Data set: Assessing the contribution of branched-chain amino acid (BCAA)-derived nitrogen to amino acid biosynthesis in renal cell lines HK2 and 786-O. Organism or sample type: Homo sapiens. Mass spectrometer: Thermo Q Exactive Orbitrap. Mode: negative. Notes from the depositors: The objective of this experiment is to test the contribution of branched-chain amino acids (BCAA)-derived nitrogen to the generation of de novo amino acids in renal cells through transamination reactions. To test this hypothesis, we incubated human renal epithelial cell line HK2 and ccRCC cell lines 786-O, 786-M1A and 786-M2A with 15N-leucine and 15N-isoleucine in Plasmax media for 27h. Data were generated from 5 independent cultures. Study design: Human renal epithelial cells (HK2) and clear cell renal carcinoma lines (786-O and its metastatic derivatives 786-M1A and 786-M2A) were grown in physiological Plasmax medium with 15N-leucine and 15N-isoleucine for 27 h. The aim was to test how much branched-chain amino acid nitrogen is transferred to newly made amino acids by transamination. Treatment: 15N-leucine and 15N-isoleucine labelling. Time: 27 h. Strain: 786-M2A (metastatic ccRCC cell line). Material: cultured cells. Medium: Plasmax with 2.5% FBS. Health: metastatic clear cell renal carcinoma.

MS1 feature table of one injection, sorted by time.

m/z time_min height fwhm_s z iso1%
352.890 12.18 1.8e5 23 - -
194.918 12.18 1.6e5 6 - -
523.998 12.18 1.1e5 27 - -
176.959 12.18 1.1e5 10 - -
176.910 12.18 1.0e5 10 - -
212.889 12.18 9.0e4 8 - -
281.248 12.18 8.4e4 12 - -
96.966 12.21 7.6e5 18 - -
252.924 12.21 5.1e5 23 - -
232.893 12.21 3.0e5 34 - -
308.057 12.21 2.5e5 18 - -
356.999 12.21 2.5e5 22 - -
356.861 12.21 1.8e5 22 - -
256.917 12.21 1.5e5 10 - -
78.956 12.21 1.4e5 12 - -
276.895 12.21 1.4e5 18 - -
454.813 12.21 1.2e5 9 - -
96.995 12.21 1.1e5 33 - -
196.928 12.21 1.1e5 18 - -
335.879 12.21 1.1e5 15 - -
156.936 12.21 1.0e5 12 - -
428.846 12.21 9.9e4 6 - -
680.786 12.21 7.9e4 15 - -
404.053 12.21 7.3e4 12 - -
98.974 12.23 9.4e5 11 - -
534.804 12.23 2.5e5 24 - -
296.869 12.23 1.6e5 17 - -
632.780 12.23 1.3e5 9 - -
652.754 12.23 1.0e5 9 - -
336.876 12.23 7.1e4 23 - -
610.799 12.25 5.6e5 23 - -
394.846 12.25 5.4e5 20 - -
510.858 12.25 4.8e5 33 - -
454.838 12.25 1.6e5 22 - -
189.051 12.25 1.4e5 12 - -
272.923 12.25 1.2e5 9 - -
315.879 12.25 1.2e5 14 - -
436.827 12.25 1.1e5 10 - -
198.917 12.27 6.7e5 33 - -
294.927 12.27 4.0e5 23 - -
488.877 12.27 3.9e5 22 - -
255.912 12.27 2.9e5 20 - -
125.900 12.27 2.2e5 16 - -
189.004 12.27 1.9e5 9 - -
136.949 12.27 1.9e5 23 - -
256.910 12.27 1.8e5 15 - -
474.812 12.27 1.6e5 15 - -
93.019 12.27 1.4e5 18 - -
316.868 12.27 9.4e4 10 - -
646.782 12.27 8.2e4 5 - -
445.052 12.29 7.5e5 11 1 15
96.978 12.29 4.9e5 8 - -
176.927 12.29 4.7e5 17 - -
93.001 12.29 2.6e5 309 - -
129.055 12.29 2.2e5 418 - -
728.793 12.29 1.4e5 38 - -
586.853 12.29 1.4e5 19 - -
706.811 12.29 1.1e5 22 - -
96.957 12.29 1.1e5 13 - -
133.087 12.29 9.8e4 27 - -
392.904 12.29 9.2e4 10 - -
572.788 12.29 7.6e4 23 - -
237.902 12.29 7.3e4 19 - -
178.940 12.31 4.3e5 23 - -
608.836 12.31 2.3e5 32 - -
432.856 12.31 2.2e5 14 - -
80.965 12.31 2.1e5 34 - -
97.973 12.31 1.9e5 32 - -
535.036 12.31 1.6e5 13 - -
158.126 12.31 1.2e5 317 - -
214.883 12.31 1.2e5 15 - -
86.025 12.31 1.0e5 13 - -
427.018 12.33 3.7e5 30 1 11
194.953 12.33 3.0e5 22 - -
330.870 12.33 1.9e5 19 - -
96.943 12.33 1.4e5 23 - -
194.958 12.33 1.3e5 23 - -
332.890 12.33 1.0e5 18 - -
392.857 12.33 8.2e4 23 - -
730.756 12.33 7.6e4 18 - -
227.201 12.33 7.5e4 13 - -
406.033 12.33 7.0e4 17 - -
105.055 12.33 6.8e4 63 - -
178.880 12.33 5.5e4 39 - -
266.967 12.36 5.9e5 16 - -
176.943 12.36 2.6e5 21 - -
92.021 12.36 2.0e5 256 - -
220.899 12.36 1.2e5 5 - -
176.912 12.36 1.1e5 15 - -
176.950 12.36 1.0e5 9 - -
624.800 12.36 9.6e4 22 - -
216.916 12.36 7.6e4 5 - -
316.876 12.36 7.0e4 9 - -
436.801 12.36 6.9e4 13 - -
532.840 12.38 3.2e5 58 - -
293.927 12.38 7.7e4 17 - -
323.028 12.38 7.5e4 9 - -
187.900 12.38 6.9e4 18 - -
526.823 12.40 1.2e5 10 - -
364.944 12.40 9.7e4 9 - -
